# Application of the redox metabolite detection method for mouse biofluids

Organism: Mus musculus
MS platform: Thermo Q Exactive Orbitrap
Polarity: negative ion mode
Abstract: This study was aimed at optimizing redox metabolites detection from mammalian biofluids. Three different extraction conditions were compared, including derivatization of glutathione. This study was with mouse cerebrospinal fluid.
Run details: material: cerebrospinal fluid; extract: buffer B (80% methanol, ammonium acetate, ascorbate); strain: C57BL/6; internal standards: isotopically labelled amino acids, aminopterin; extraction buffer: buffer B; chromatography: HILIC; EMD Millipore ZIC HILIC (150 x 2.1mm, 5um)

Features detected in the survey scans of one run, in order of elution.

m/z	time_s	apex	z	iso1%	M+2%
344.853	861	2.9e4	-	-	-
194.082	861	2.8e4	-	-	-
292.891	863	2.2e4	-	-	-
199.134	863	2.1e4	-	-	-
105.056	863	2.1e4	-	-	-
143.035	863	1.9e4	-	-	-
145.087	863	1.7e4	-	-	-
211.134	864	2.7e4	-	-	-
166.066	864	1.7e4	-	-	-
416.842	864	1.7e4	-	-	-
74.025	864	1.5e4	-	-	-
262.153	866	1.6e4	-	-	-
247.912	866	1.6e4	-	-	-
236.174	866	1.5e4	-	-	-
400.869	867	3.1e4	-	-	-
159.066	867	2.7e4	-	-	-
278.881	867	1.9e4	-	-	-
118.942	867	1.5e4	-	-	-
207.139	867	1.5e4	-	-	-
220.936	869	3.6e4	-	-	-
134.047	869	2.6e4	-	-	-
135.945	869	2.3e4	-	-	-
434.843	869	2.0e4	-	-	-
182.956	869	1.7e4	-	-	-
154.960	870	5.2e4	-	-	-
220.147	870	3.2e4	-	-	-
138.942	870	2.7e4	-	-	-
312.902	870	2.0e4	-	-	-
352.894	870	2.0e4	-	-	-
166.023	870	1.9e4	-	-	-
125.024	870	1.9e4	-	-	-
173.118	870	1.8e4	-	-	-
221.118	870	1.7e4	-	-	-
242.221	870	1.7e4	-	-	-
316.894	870	1.6e4	-	-	-
156.955	870	1.6e4	-	-	-
410.825	870	1.5e4	-	-	-
213.150	870	1.5e4	-	-	-
96.977	872	6.7e4	-	-	-
188.955	872	3.2e4	-	-	-
123.056	872	1.7e4	-	-	-
90.028	872	1.5e4	-	-	-
332.897	873	2.4e4	-	-	-
137.967	873	2.4e4	-	-	-
395.969	873	1.9e4	-	-	-
310.902	873	1.7e4	-	-	-
236.105	873	1.7e4	-	-	-
183.139	873	1.7e4	-	-	-
224.028	873	1.5e4	-	-	-
146.966	875	3.4e4	-	-	-
130.087	875	1.7e4	-	-	-
163.076	875	1.5e4	-	-	-
153.092	876	2.6e4	-	-	-
167.038	876	2.1e4	-	-	-
288.895	876	1.7e4	-	-	-
235.904	876	1.6e4	-	-	-
240.059	876	1.6e4	-	-	-
118.009	876	1.5e4	-	-	-
168.949	876	1.5e4	-	-	-
169.087	878	2.9e4	-	-	-
125.061	878	2.0e4	-	-	-
121.066	878	1.6e4	-	-	-
225.150	878	1.5e4	-	-	-
122.033	879	3.2e4	-	-	-
145.087	879	1.8e4	-	-	-
125.097	879	1.8e4	-	-	-
97.030	879	1.7e4	-	-	-
96.977	881	6.4e4	-	-	-
134.047	881	3.3e4	-	-	-
86.000	881	2.0e4	-	-	-
313.931	882	2.6e4	-	-	-
163.113	882	2.0e4	-	-	-
311.059	882	1.5e4	-	-	-
213.143	884	1.9e4	-	-	-
186.115	884	1.6e4	-	-	-
131.083	885	3.1e4	-	-	-
173.009	885	1.8e4	-	-	-
206.163	885	1.6e4	-	-	-
301.051	885	1.5e4	-	-	-
119.050	887	4.3e4	-	-	-
138.094	887	2.8e4	-	-	-
227.129	887	2.2e4	-	-	-
305.212	887	1.8e4	-	-	-
207.139	887	1.8e4	-	-	-
212.075	887	1.8e4	-	-	-
108.022	887	1.6e4	-	-	-
426.861	887	1.6e4	-	-	-
297.153	888	5.5e4	-	-	-
326.188	888	3.7e4	-	-	-
195.086	888	2.7e4	-	-	-
294.180	888	2.7e4	-	-	-
169.098	888	2.3e4	-	-	-
309.174	888	2.2e4	-	-	-
197.958	888	1.9e4	-	-	-
239.202	888	1.7e4	-	-	-
235.079	888	1.6e4	-	-	-
245.087	890	1.7e4	-	-	-
187.061	890	1.5e4	-	-	-
130.095	890	1.5e4	-	-	-
155.947	890	1.5e4	-	-	-
163.113	890	1.5e4	-	-	-
205.095	891	4.7e4	-	-	-
221.182	891	2.4e4	-	-	-
167.038	891	2.2e4	-	-	-
86.025	891	2.1e4	-	-	-
94.030	891	1.7e4	-	-	-
298.047	893	3.0e4	-	-	-
276.932	893	2.3e4	-	-	-
235.905	893	1.7e4	-	-	-
133.066	894	2.1e4	-	-	-
172.917	894	1.7e4	-	-	-
125.024	896	2.3e4	-	-	-
255.901	896	2.2e4	-	-	-
126.020	896	1.9e4	-	-	-
90.028	896	1.9e4	-	-	-
223.077	896	1.9e4	-	-	-
96.960	896	1.8e4	-	-	-
235.954	896	1.8e4	-	-	-
127.051	896	1.7e4	-	-	-
436.828	896	1.7e4	-	-	-
107.050	897	4.1e4	-	-	-
134.047	897	3.1e4	-	-	-
187.061	897	2.2e4	-	-	-
207.139	897	1.7e4	-	-	-
315.886	899	1.8e4	-	-	-
149.061	899	1.7e4	-	-	-
176.942	899	1.6e4	-	-	-
248.928	899	1.5e4	-	-	-
235.121	900	4.4e4	-	-	-
165.997	900	2.6e4	-	-	-
96.009	900	2.3e4	-	-	-
336.899	900	2.0e4	-	-	-
163.077	900	2.0e4	-	-	-
234.945	902	2.4e4	-	-	-
118.009	902	1.5e4	-	-	-
221.118	902	1.5e4	-	-	-
157.051	903	1.8e4	-	-	-
190.919	903	1.6e4	-	-	-
113.036	903	1.6e4	-	-	-
227.129	903	1.5e4	-	-	-
141.056	905	2.1e4	-	-	-
158.976	905	1.5e4	-	-	-
134.047	906	2.8e4	-	-	-
166.957	906	2.7e4	-	-	-
169.098	906	1.9e4	-	-	-
151.051	906	1.8e4	-	-	-
197.155	906	1.8e4	-	-	-
238.889	908	2.9e4	-	-	-
105.936	908	1.9e4	-	-	-
225.186	908	1.6e4	-	-	-
123.902	909	2.8e4	-	-	-
268.924	911	2.2e4	-	-	-
190.919	911	1.9e4	-	-	-
118.009	911	1.7e4	-	-	-
139.077	911	1.6e4	-	-	-
310.902	911	1.6e4	-	-	-
134.973	912	2.9e4	-	-	-
134.047	912	2.5e4	-	-	-
173.118	912	1.9e4	-	-	-
123.009	914	2.0e4	-	-	-
198.004	914	1.9e4	-	-	-
213.143	914	1.6e4	-	-	-
96.977	915	6.3e4	-	-	-
169.087	915	3.9e4	-	-	-
100.040	915	3.7e4	-	-	-
395.969	915	2.7e4	-	-	-
163.113	915	1.7e4	-	-	-
436.827	917	1.6e4	-	-	-
113.036	917	1.6e4	-	-	-
134.047	918	2.6e4	-	-	-
143.035	918	2.1e4	-	-	-
96.977	920	7.0e4	-	-	-
227.129	920	2.0e4	-	-	-
197.155	920	1.8e4	-	-	-
126.020	920	1.7e4	-	-	-
74.025	920	1.7e4	-	-	-
172.917	920	1.5e4	-	-	-
221.118	921	1.8e4	-	-	-
388.854	921	1.7e4	-	-	-
306.986	921	1.7e4	-	-	-
340.204	923	2.6e4	-	-	-
309.174	923	2.1e4	-	-	-
235.905	923	1.9e4	-	-	-
294.135	924	2.9e4	-	-	-
152.989	924	1.9e4	-	-	-
280.207	924	1.7e4	-	-	-
105.936	924	1.6e4	-	-	-
214.000	924	1.6e4	-	-	-
166.041	926	3.3e4	-	-	-
112.999	926	2.1e4	-	-	-
234.945	926	1.9e4	-	-	-
224.948	926	1.5e4	-	-	-
151.077	927	2.4e4	-	-	-
118.942	927	1.8e4	-	-	-
207.139	927	1.6e4	-	-	-
153.031	927	1.6e4	-	-	-
93.019	929	3.7e4	-	-	-
86.025	929	2.6e4	-	-	-
144.976	929	2.3e4	-	-	-
108.046	929	2.3e4	-	-	-
